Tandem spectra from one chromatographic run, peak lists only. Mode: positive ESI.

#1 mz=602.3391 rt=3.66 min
70.068,0.086
127.091,0.129
136.080,1.000
155.087,0.320
159.097,0.085
169.139,0.234
175.125,0.151
180.108,0.151
181.103,0.439
183.155,0.185
197.135,0.216
211.150,0.126
240.179,0.126
268.175,0.213
275.113,0.088
277.164,0.468
292.139,0.162
326.183,0.141
339.249,0.100
351.214,0.164
464.771,0.172
530.359,0.188

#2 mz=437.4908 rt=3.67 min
70.069,0.386
84.085,0.142
102.059,0.139
110.075,1.000
120.085,0.584
129.106,0.774
136.081,0.545
169.140,0.199
217.141,0.288
226.162,0.505
240.138,0.159
254.158,0.297
263.147,0.313
266.172,0.388
274.164,0.310
298.165,0.156
320.173,0.161
371.701,0.190
372.208,0.137
377.206,0.261
389.232,0.178
395.217,0.228

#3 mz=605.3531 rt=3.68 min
127.090,0.102
136.080,1.000
137.084,0.095
155.087,0.330
159.097,0.085
175.125,0.129
181.103,0.381
183.155,0.187
185.170,0.078
211.151,0.118
240.179,0.125
256.154,0.081
266.123,0.081
268.175,0.186
292.139,0.133
339.251,0.091
351.214,0.135
367.247,0.090
379.211,0.067
464.771,0.164
465.272,0.094
530.360,0.169

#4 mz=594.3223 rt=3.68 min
70.068,0.194
104.057,0.161
110.075,0.146
120.086,0.182
129.106,0.374
136.080,0.246
155.088,0.136
166.092,0.119
169.140,0.292
173.098,0.355
197.136,0.156
201.095,0.327
217.141,0.164
226.163,0.504
227.166,0.112
231.132,0.146
245.136,0.114
263.148,1.000
264.151,0.189
266.169,0.187
314.128,0.156
332.143,0.148

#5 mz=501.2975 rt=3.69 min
70.068,0.103
86.100,0.252
132.106,0.172
136.078,0.097
155.087,0.160
171.118,0.255
181.103,0.367
187.152,0.177
199.115,0.264
203.109,1.000
204.116,0.113
213.094,0.101
215.147,0.131
217.143,0.119
227.109,0.110
230.121,0.377
231.106,0.817
233.158,0.153
294.192,0.148
329.194,0.133
344.192,0.144
426.249,0.135

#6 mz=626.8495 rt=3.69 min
120.085,0.488
129.106,0.283
136.080,1.000
185.171,0.324
204.140,0.354
213.167,0.326
216.131,0.410
217.141,0.640
221.135,0.564
227.111,0.643
245.136,0.496
249.132,0.410
249.168,0.292
261.135,0.242
269.159,0.337
270.131,0.261
326.181,0.353
337.235,0.271
351.215,0.404
584.830,0.290
623.054,0.461
624.055,0.811

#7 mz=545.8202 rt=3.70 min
70.068,0.147
120.085,0.268
143.123,0.286
147.118,0.113
171.118,0.130
199.115,0.312
204.142,0.357
217.141,1.000
218.144,0.165
227.111,0.860
228.114,0.113
245.137,0.358
326.183,0.524
338.699,0.158
351.215,0.479
352.219,0.111
374.185,0.139
445.261,0.114
450.288,0.190
460.764,0.201
461.267,0.134
473.256,0.143

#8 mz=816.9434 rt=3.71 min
143.123,0.280
166.092,0.353
183.156,0.393
211.151,0.291
233.136,0.645
247.083,0.210
261.133,0.360
284.134,0.260
339.215,1.000
344.140,0.416
347.184,0.373
365.195,0.445
410.254,0.374
457.228,0.179
575.340,0.983
585.291,0.239
613.824,0.203
656.331,0.336
657.364,0.180
731.887,0.494
732.390,0.471
732.889,0.273

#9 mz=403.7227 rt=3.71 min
70.069,0.163
103.056,0.041
120.085,1.000
121.088,0.178
130.070,0.035
141.106,0.210
153.105,0.040
169.102,0.152
174.132,0.034
217.141,0.229
219.157,0.482
220.159,0.060
222.134,0.044
245.123,0.420
246.122,0.059
247.153,0.222
248.153,0.051
300.180,0.119
316.175,0.041
318.189,0.081

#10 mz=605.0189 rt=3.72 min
70.068,0.288
120.085,0.684
129.106,0.592
136.079,1.000
155.087,0.295
169.138,0.174
173.099,0.193
181.106,0.371
183.154,0.252
199.113,0.191
211.150,0.155
217.143,0.531
219.157,0.405
226.164,0.328
227.109,0.483
245.136,0.232
247.151,0.391
268.176,0.174
314.134,0.143
326.182,0.209
327.181,0.157
396.210,0.154

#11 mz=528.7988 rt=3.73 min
86.098,0.073
102.058,0.056
127.089,0.175
132.106,0.188
141.106,0.172
155.086,0.373
169.102,0.130
173.133,0.090
186.129,0.624
187.133,0.061
201.129,0.070
214.124,0.093
219.140,0.260
256.136,0.138
284.132,1.000
285.137,0.152
369.224,0.253
370.227,0.051
397.220,0.396
398.223,0.088
468.295,0.059
496.295,0.082

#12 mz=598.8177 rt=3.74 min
70.068,0.361
110.074,1.000
120.084,0.500
129.106,0.705
132.105,0.744
169.137,0.748
197.133,0.353
216.104,0.430
217.140,0.959
219.140,0.720
226.162,0.920
231.105,0.357
245.136,0.642
266.169,0.755
326.180,0.469
328.174,0.452
346.186,0.357
371.701,0.501
385.698,0.412
395.218,0.441
526.258,0.422
579.811,0.491

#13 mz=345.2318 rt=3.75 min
70.068,0.143
86.099,0.038
110.075,1.000
111.077,0.051
116.075,0.039
138.070,0.066
166.065,0.035
178.140,0.441
179.140,0.038
183.156,0.049
206.136,0.080
211.150,0.043
223.162,0.733
224.163,0.119
229.164,0.128
234.130,0.031
251.158,0.448
252.160,0.070
330.202,0.051

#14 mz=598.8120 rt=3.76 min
70.067,0.194
110.073,0.419
120.083,0.420
129.104,0.419
132.104,0.345
136.078,0.186
143.120,0.227
169.136,0.199
186.128,0.164
197.132,0.160
199.112,0.333
216.101,0.153
217.137,1.000
219.138,0.274
226.159,0.327
227.107,0.536
245.133,0.418
266.166,0.179
326.177,0.373
328.173,0.168
371.694,0.174
526.256,0.159

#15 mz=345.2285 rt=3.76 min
70.067,0.217
86.098,0.087
110.073,1.000
111.077,0.072
116.070,0.048
138.069,0.155
166.065,0.071
178.138,0.452
179.140,0.046
183.152,0.090
206.133,0.058
211.149,0.039
223.160,0.750
224.162,0.078
229.160,0.153
233.143,0.042
234.129,0.056
251.155,0.536
252.158,0.069
279.153,0.039
302.203,0.039
330.198,0.056

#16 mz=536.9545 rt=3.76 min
70.067,0.162
84.083,0.140
120.083,1.000
129.104,0.380
141.104,0.112
147.115,0.071
169.100,0.131
169.135,0.066
186.126,0.131
199.111,0.205
201.127,0.067
217.137,0.305
219.154,0.292
226.159,0.077
227.108,0.322
234.148,0.130
240.138,0.108
244.096,0.073
245.133,0.146
247.148,0.113
263.144,0.132
326.176,0.094

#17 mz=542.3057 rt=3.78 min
70.067,0.089
84.082,0.064
120.082,1.000
121.085,0.097
129.104,0.252
130.088,0.048
141.104,0.106
147.114,0.074
169.099,0.111
186.126,0.096
199.110,0.205
201.125,0.071
217.136,0.285
219.152,0.430
220.155,0.068
227.106,0.344
234.148,0.134
240.138,0.057
244.095,0.047
245.132,0.107
247.147,0.172
326.176,0.108

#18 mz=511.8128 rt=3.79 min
70.067,0.192
86.098,0.387
136.077,0.774
185.167,0.995
186.170,0.135
213.162,0.135
233.132,1.000
234.134,0.163
235.147,0.333
239.154,0.326
261.126,0.626
263.142,0.162
275.154,0.126
295.170,0.165
402.219,0.239
405.735,0.759
406.236,0.412
419.246,0.125
434.246,0.280
437.255,0.151
451.273,0.193
499.273,0.157

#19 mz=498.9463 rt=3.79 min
70.067,0.079
120.082,1.000
121.085,0.106
129.104,0.263
141.104,0.141
169.099,0.166
186.126,0.162
199.110,0.146
217.136,0.307
218.140,0.049
219.152,0.426
220.155,0.066
227.106,0.278
245.131,0.120
247.147,0.169
258.148,0.089
276.159,0.064
326.176,0.109
333.195,0.055
461.280,0.106
462.242,0.053
467.263,0.073

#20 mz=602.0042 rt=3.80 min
70.066,0.307
72.082,0.198
110.072,0.207
120.082,1.000
129.103,0.486
132.104,0.285
143.119,0.342
166.088,0.583
169.135,0.675
185.167,0.462
197.133,0.299
199.110,0.387
216.101,0.196
217.136,0.880
219.140,0.261
226.122,0.333
226.157,0.400
227.106,0.757
245.132,0.435
326.176,0.335
425.255,0.221
524.328,0.202

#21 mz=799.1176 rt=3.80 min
86.098,0.277
120.082,0.416
166.088,1.000
169.136,0.800
185.167,0.996
197.131,0.521
213.162,0.623
226.121,0.579
237.126,0.547
244.096,0.313
310.217,0.305
347.177,0.291
354.217,0.517
395.701,0.381
425.257,0.441
436.236,0.954
445.237,0.289
524.326,0.549
623.323,0.350
736.886,0.362
737.387,0.269
790.398,0.358

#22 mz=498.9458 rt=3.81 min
70.067,0.080
84.082,0.050
120.082,1.000
121.085,0.102
129.104,0.280
141.104,0.135
169.099,0.136
186.126,0.135
199.111,0.133
217.136,0.254
218.140,0.049
219.152,0.355
220.155,0.054
227.106,0.268
245.131,0.107
247.147,0.140
258.148,0.079
276.159,0.059
326.176,0.104
461.279,0.092
462.243,0.044
467.263,0.058

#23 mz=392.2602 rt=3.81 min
86.098,0.145
103.055,0.030
120.082,1.000
121.085,0.085
233.168,0.190
234.170,0.032
245.189,0.056

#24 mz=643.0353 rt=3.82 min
86.098,0.173
101.072,0.124
127.088,0.120
136.077,1.000
155.083,0.308
175.121,0.207
183.152,0.333
211.147,0.233
240.174,0.160
249.163,0.595
250.165,0.136
256.148,0.129
266.117,0.178
268.170,0.275
277.159,0.150
292.134,0.124
310.217,0.159
351.208,0.313
379.203,0.162
464.760,0.207
465.264,0.129
530.347,0.306

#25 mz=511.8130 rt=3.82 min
70.066,0.306
86.098,0.553
120.082,0.199
136.077,0.688
171.150,0.147
185.169,0.923
233.132,1.000
234.134,0.177
235.146,0.268
239.153,0.365
245.118,0.422
261.127,0.672
263.142,0.190
275.153,0.149
342.188,0.201
402.220,0.195
405.735,0.482
406.237,0.338
419.245,0.154
434.245,0.186
437.257,0.176
455.276,0.151

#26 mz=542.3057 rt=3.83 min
70.067,0.073
84.083,0.055
120.082,1.000
121.083,0.096
129.104,0.303
141.104,0.082
147.114,0.076
169.099,0.100
186.127,0.087
199.110,0.217
201.125,0.070
217.137,0.287
219.152,0.421
220.154,0.063
227.106,0.312
228.109,0.056
234.148,0.117
240.138,0.067
245.132,0.127
247.147,0.155
326.175,0.109
333.196,0.048

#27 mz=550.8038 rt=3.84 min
70.067,0.165
120.082,0.110
136.078,0.373
155.084,0.347
183.152,0.240
213.090,0.163
217.138,0.456
218.148,0.110
227.106,0.150
230.118,1.000
231.121,0.117
235.148,0.206
240.174,0.102
245.132,0.189
252.139,0.200
263.144,0.131
326.177,0.076
337.230,0.434
338.232,0.108
365.225,0.329
366.230,0.078
399.211,0.123

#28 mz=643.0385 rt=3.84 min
70.068,0.191
86.099,0.193
120.082,0.290
129.105,0.164
136.077,1.000
137.080,0.127
155.084,0.279
175.122,0.201
183.152,0.310
199.110,0.189
211.147,0.212
217.139,0.190
227.106,0.328
228.110,0.208
240.174,0.142
245.134,0.227
249.164,0.546
268.169,0.264
277.161,0.210
351.208,0.267
375.182,0.174
640.335,0.178

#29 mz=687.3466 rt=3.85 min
70.067,0.084
167.085,0.151
184.112,0.070
185.096,0.072
189.091,0.097
197.131,0.076
201.125,0.099
212.106,0.203
213.127,0.114
217.083,0.180
229.159,1.000
230.164,0.100
284.130,0.172
288.125,0.104
309.153,0.088
312.161,0.093
357.186,0.062
440.261,0.216
454.209,0.060
534.230,0.258
535.234,0.106
647.319,0.067

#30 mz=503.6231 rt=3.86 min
70.067,0.082
120.083,1.000
121.087,0.107
129.105,0.270
141.105,0.129
169.101,0.148
186.127,0.164
199.113,0.171
201.129,0.047
217.139,0.258
218.139,0.052
219.154,0.361
220.159,0.055
227.107,0.276
245.134,0.124
247.150,0.149
272.166,0.094
290.179,0.062
326.179,0.112
333.199,0.044
474.778,0.058
475.299,0.098

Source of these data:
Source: Mus musculus
Mass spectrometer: impact
Preparation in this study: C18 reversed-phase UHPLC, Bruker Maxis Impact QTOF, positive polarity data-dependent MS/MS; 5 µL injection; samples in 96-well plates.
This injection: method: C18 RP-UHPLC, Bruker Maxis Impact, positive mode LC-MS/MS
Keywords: GNPS, Metabolomics, mus musculus
